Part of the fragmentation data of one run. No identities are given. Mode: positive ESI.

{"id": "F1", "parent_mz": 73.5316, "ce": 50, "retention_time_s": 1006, "mz_values": [56.0494,57.0334,56.0574,55.0543,55.1823], "intensity_values": [100,46,35,8,7]}

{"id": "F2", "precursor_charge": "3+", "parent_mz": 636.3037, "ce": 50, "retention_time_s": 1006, "mz_values": [228.4085,675.3293,1557.6775,638.8909,150.7710], "intensity_values": [100,84,55,53,48]}

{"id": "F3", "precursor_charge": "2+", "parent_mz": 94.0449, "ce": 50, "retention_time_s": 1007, "mz_values": [71.0290,62.0237,82.5370,73.5317,71.5297,50.5159,59.5211,94.0453,62.5241,53.0186,67.0215,83.0380,82.0136,152.8887], "intensity_values": [100,67,31,23,13,9,9,6,6,5,3,3,3,3]}

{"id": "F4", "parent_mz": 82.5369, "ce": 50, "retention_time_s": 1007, "mz_values": [42.0338,45.5973,78.9809], "intensity_values": [100,84,80]}

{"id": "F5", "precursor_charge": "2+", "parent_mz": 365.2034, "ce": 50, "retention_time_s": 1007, "mz_values": [228.4256,94.7926,95.6338,170.6015,169.5497,141.7141], "intensity_values": [100,22,21,21,20,19]}

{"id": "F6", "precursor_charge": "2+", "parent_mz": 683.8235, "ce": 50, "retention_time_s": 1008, "mz_values": [228.4249,195.0912,171.0777,386.9072], "intensity_values": [100,28,25,24]}

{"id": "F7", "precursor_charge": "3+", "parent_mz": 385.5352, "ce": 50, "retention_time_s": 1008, "mz_values": [228.4170,129.1022,383.6587,181.2168,302.1062,173.3537,758.0623], "intensity_values": [100,70,56,53,49,48,46]}

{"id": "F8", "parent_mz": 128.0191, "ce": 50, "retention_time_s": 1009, "mz_values": [82.0650,100.0758,55.0543,70.0652], "intensity_values": [100,27,25,14]}

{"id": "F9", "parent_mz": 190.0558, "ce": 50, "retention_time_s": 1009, "mz_values": [190.0562,104.9610,161.0475,104.0703], "intensity_values": [100,95,80,74]}

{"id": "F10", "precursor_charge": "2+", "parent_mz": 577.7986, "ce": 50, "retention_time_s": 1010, "mz_values": [228.4173,127.0872,129.1028,219.6070,211.0416], "intensity_values": [100,10,7,6,5]}

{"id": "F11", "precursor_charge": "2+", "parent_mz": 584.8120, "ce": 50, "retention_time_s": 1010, "mz_values": [228.4315,228.3995,584.8140,186.6076,140.9554,314.4432,161.6566,228.8379,652.2350,951.0793,699.1069,692.0759,209.0794,138.3198], "intensity_values": [100,67,48,17,17,17,16,16,16,16,16,15,15,15]}

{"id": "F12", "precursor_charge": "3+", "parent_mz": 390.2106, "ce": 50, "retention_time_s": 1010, "mz_values": [228.4177,941.6976,122.1252,720.2942], "intensity_values": [100,15,14,13]}

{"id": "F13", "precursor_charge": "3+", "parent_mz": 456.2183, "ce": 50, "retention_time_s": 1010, "mz_values": [228.4010,228.4548,228.3870,264.0086,154.6212], "intensity_values": [100,60,58,49,48]}

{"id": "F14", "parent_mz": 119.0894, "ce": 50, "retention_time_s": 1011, "mz_values": [73.0839,72.0807,59.3093,91.7394,89.8217], "intensity_values": [100,51,18,16,15]}

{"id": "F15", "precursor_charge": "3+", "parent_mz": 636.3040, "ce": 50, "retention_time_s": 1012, "mz_values": [228.4191,675.8263,1519.7208,349.0326,825.2257,229.8550], "intensity_values": [100,51,48,45,43,40]}

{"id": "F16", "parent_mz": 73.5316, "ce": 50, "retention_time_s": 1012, "mz_values": [56.0494,57.0334,56.0574,53.8818,44.4397], "intensity_values": [100,42,31,6,5]}

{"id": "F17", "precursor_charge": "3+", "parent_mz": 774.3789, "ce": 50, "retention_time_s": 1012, "mz_values": [228.4264,753.0540,753.3786,228.4034,772.6300,1423.6794,174.0829,263.3833], "intensity_values": [100,99,87,84,77,68,67,66]}

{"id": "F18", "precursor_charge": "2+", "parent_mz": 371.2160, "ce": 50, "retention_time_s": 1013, "mz_values": [228.4177,84.0806,110.0713,129.1024,288.8064,125.0510,164.0097,91.8777,94.2694,307.8958,205.0097,209.0432], "intensity_values": [100,61,35,18,14,13,12,12,12,12,12,11]}

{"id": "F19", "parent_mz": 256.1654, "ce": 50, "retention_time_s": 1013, "mz_values": [211.1445,72.0809,84.0809,112.0760,91.1161], "intensity_values": [100,78,77,68,54]}

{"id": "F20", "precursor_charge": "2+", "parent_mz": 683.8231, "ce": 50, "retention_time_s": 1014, "mz_values": [228.4072,485.7504,573.2869,143.0819,517.7480,716.2341,171.0755,143.1177,145.0975,424.6512,162.2004,1136.9901,318.1102], "intensity_values": [100,66,53,48,48,45,39,38,32,30,29,29,25]}

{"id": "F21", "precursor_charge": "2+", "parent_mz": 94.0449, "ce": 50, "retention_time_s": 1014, "mz_values": [71.0289,62.0236,82.5371,73.5316,81.0850,123.8903,92.3200,83.9542,76.1821], "intensity_values": [100,60,23,14,12,11,11,10,10]}

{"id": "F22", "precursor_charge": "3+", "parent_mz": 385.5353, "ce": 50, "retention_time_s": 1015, "mz_values": [228.4218,269.4115,168.6367,163.7781], "intensity_values": [100,23,23,22]}

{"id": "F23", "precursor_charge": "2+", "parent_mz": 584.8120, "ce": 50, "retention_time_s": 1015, "mz_values": [228.4169,129.1021,920.7765,169.9472,776.8642,170.1610,125.9041], "intensity_values": [100,11,6,5,5,5,5]}

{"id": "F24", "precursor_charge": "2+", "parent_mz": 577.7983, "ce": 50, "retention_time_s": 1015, "mz_values": [228.4101,137.1173,135.1539,156.7524,209.3128,247.4861], "intensity_values": [100,15,15,15,15,14]}

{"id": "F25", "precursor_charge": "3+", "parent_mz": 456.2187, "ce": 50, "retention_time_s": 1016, "mz_values": [228.4104,1237.3075,635.8755,143.1176,504.6500,180.9706,244.2057], "intensity_values": [100,19,18,18,16,16,15]}

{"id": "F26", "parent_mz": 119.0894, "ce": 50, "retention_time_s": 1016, "mz_values": [73.0839,72.0809,119.0893,93.8902], "intensity_values": [100,29,26,24]}

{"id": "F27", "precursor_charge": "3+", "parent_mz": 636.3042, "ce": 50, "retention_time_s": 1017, "mz_values": [228.4174,1363.5035,1628.9689,329.8835,200.5162,293.0633], "intensity_values": [100,13,13,12,12,12]}

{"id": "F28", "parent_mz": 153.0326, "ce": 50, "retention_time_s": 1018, "mz_values": [84.0115,129.8027,84.0808,149.3835,52.3951,96.3096,118.3515,126.3855,124.4917], "intensity_values": [100,80,76,75,74,72,71,68,67]}

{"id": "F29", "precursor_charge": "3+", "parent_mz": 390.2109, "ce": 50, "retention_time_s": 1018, "mz_values": [228.4250,228.3770,924.5139,180.3932,170.1177], "intensity_values": [100,32,31,28,26]}

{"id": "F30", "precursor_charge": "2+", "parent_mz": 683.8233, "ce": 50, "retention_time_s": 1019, "mz_values": [228.4082,485.7456,517.7482,143.1178,143.0812,573.2874,518.2432,486.2492,171.0767,161.4012], "intensity_values": [100,63,58,58,57,57,39,33,29,26]}

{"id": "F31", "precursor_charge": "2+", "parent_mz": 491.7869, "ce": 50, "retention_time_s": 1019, "mz_values": [228.4226,666.3607,110.0716,197.6379,226.5569,203.6954,333.5377], "intensity_values": [100,19,19,18,17,15,15]}

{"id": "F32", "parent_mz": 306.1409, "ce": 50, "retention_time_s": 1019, "mz_values": [178.0586,152.0670,280.1627,180.0616,169.0952,262.1528,151.0844,209.0894,170.0765,235.1388,150.0511,206.1152,263.1352,133.0384], "intensity_values": [100,48,33,22,21,9,8,7,7,7,7,6,6,6]}

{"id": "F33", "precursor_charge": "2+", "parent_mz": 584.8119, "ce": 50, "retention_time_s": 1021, "mz_values": [228.4113,584.8151,614.3455,999.0002,175.8857,152.0659,685.6996], "intensity_values": [100,31,16,15,14,13,12]}

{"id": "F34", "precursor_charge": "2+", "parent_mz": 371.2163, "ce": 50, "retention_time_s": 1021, "mz_values": [228.4239,84.0810,110.0714,228.3788,264.8111,708.9967,228.4467,131.3540,118.9506,122.4646,82.8243], "intensity_values": [100,77,45,31,26,26,25,22,20,20,20]}

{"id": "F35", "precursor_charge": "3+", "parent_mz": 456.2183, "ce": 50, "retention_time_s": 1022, "mz_values": [228.4048,228.4551,228.4376,481.1966,709.6099,199.2678,255.1416], "intensity_values": [100,50,45,36,33,30,26]}

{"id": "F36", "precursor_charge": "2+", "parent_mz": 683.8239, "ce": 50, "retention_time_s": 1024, "mz_values": [228.4085,517.7415,485.7497,228.4336,171.0773,573.2854,632.9675,526.9886,404.5170], "intensity_values": [100,80,76,68,66,65,52,52,48]}

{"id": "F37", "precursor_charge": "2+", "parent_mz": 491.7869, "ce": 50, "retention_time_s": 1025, "mz_values": [228.4176,110.0714,369.2224,197.1282,721.5928,411.7693,508.9729,640.6893,335.7200,112.5525], "intensity_values": [100,70,33,31,30,29,27,26,25,24]}

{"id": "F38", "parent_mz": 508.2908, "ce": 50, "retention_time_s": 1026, "mz_values": [225.1273,70.0653,168.0691,58.0651,191.0329,157.9868], "intensity_values": [100,93,60,56,38,37]}

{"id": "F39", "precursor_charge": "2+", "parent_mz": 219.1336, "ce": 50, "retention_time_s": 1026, "mz_values": [74.0600,86.0963,60.0441,228.4041,228.4348,72.0807,173.1281,132.1031,56.0493,115.4130,366.6504,55.0543,384.5183,72.7482], "intensity_values": [100,83,73,66,40,35,24,20,19,18,18,15,15,15]}

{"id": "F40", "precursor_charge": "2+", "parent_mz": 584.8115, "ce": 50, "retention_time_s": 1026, "mz_values": [228.4172,584.8101,706.3023,906.8892,854.6621,698.5737,379.5143,354.8239], "intensity_values": [100,32,18,18,16,16,16,14]}

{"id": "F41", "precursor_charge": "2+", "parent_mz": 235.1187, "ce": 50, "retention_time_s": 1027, "mz_values": [235.1193,110.0713,228.4145,70.0651,159.1075,225.9075,83.5539], "intensity_values": [100,78,29,27,11,10,9]}

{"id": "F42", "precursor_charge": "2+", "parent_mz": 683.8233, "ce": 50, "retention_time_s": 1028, "mz_values": [228.4267,228.4004,843.2452,517.7410,143.1177,763.3492,1128.5192,576.3708,207.7404], "intensity_values": [100,69,54,52,51,47,41,40,38]}

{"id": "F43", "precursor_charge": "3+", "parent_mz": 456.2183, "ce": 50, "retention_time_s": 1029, "mz_values": [228.4031,228.4334,564.1519,228.5140,967.0285,581.7327,377.4384,864.9352,501.9353,228.4460,228.4627], "intensity_values": [100,88,64,62,61,60,57,53,52,45,44]}

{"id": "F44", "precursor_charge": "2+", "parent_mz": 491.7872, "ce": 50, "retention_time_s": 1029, "mz_values": [110.0714,228.4311,369.2205,228.3993,197.1285,411.7628,737.4290,176.1178,132.8456,756.7887,623.0603,389.2527,110.1273,112.6227], "intensity_values": [100,96,77,70,43,37,30,29,26,26,25,24,23,21]}

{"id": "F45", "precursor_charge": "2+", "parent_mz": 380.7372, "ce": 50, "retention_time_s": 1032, "mz_values": [228.4165,84.0806,241.1307,111.6871,134.1067,271.9820,205.8154,203.7932], "intensity_values": [100,95,23,17,16,15,15,14]}

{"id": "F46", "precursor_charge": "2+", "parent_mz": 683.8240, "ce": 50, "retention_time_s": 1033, "mz_values": [228.4060,228.4367,193.0268,382.0323,229.3022,696.3138,143.0815,399.9886,731.7365,426.9601,203.1733,177.6003], "intensity_values": [100,38,28,28,26,25,25,24,23,21,21,21]}

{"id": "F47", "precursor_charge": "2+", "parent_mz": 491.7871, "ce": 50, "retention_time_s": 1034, "mz_values": [228.4095,110.0713,411.7630,355.2232,369.2134,176.1188,197.1293,491.7860,288.5696,151.6458,245.2763,132.5497], "intensity_values": [100,49,29,28,27,20,18,17,17,17,15,15]}

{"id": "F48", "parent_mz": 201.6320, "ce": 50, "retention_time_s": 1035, "mz_values": [70.0650,60.0555,72.0807,47.9704], "intensity_values": [100,20,19,12]}

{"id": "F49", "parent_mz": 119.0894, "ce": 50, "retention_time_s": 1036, "mz_values": [73.0841,72.0809,77.9041,73.0779], "intensity_values": [100,38,21,19]}

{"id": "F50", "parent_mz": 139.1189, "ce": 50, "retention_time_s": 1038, "mz_values": [92.1102,70.0650,71.0996,130.9754], "intensity_values": [100,69,30,27]}

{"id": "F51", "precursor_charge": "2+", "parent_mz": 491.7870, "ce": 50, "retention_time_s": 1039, "mz_values": [228.4236,110.0713,175.0383,306.0398,327.0247,223.9122,167.3607,170.0754,373.6067,255.4394], "intensity_values": [100,38,18,15,14,14,13,13,13,13]}

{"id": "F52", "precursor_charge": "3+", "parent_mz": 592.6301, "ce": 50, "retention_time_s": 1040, "mz_values": [228.4239,1215.5601,413.2210,856.7932,291.8876,300.5278], "intensity_values": [100,18,14,14,13,12]}

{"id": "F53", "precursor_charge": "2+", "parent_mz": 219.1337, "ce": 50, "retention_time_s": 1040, "mz_values": [228.4177,74.0599,86.0965,60.0444,84.0809,72.0809,56.0494,132.1023,251.3948,51.5641,173.1291,209.6418,83.7681,112.3794], "intensity_values": [100,89,63,56,54,36,25,17,17,16,14,13,13,12]}

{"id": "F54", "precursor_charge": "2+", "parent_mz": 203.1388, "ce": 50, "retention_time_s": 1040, "mz_values": [84.0807,86.0963,228.4165,132.1021,112.1116,70.0650,377.6329,255.5625,166.5784,112.5248,62.1684,103.5711,198.1973,86.1325], "intensity_values": [100,74,51,19,15,14,14,14,13,13,13,13,13,13]}

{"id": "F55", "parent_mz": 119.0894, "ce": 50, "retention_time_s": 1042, "mz_values": [73.0839,56.0576,91.0545,89.0999], "intensity_values": [100,34,23,21]}

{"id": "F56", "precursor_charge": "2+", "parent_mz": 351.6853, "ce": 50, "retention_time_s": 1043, "mz_values": [228.4238,86.0602,80.3815,148.4667], "intensity_values": [100,28,28,20]}

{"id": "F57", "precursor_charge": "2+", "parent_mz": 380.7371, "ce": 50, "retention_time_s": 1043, "mz_values": [84.0808,228.4174,129.1024,241.1311,745.6400,163.0392,134.7521,628.9643], "intensity_values": [100,37,23,22,19,17,17,15]}

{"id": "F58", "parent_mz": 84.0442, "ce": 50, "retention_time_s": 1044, "mz_values": [56.0494,84.0443], "intensity_values": [100,61]}

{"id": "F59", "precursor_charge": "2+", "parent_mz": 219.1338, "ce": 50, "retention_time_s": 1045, "mz_values": [84.0806,74.0603,60.0445,136.0760,86.0965,228.4082,72.0807,56.0497,129.1026,165.0566,375.0002,292.7937,53.5346,348.2890], "intensity_values": [100,15,13,10,9,8,7,5,5,4,4,4,4,3]}

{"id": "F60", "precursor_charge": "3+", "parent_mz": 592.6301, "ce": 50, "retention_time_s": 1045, "mz_values": [228.4178,195.5273,1405.6033,416.9548,1147.6890,172.3742,346.8939,170.7259,586.4689], "intensity_values": [100,20,19,19,18,17,17,17,16]}

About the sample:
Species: Escherichia coli
Instrument: Thermo Orbitrap Exploris 240
Sample: time: 4 h; material: culture supernatant; strain: clinical isolate; dose: 4x MIC
Study: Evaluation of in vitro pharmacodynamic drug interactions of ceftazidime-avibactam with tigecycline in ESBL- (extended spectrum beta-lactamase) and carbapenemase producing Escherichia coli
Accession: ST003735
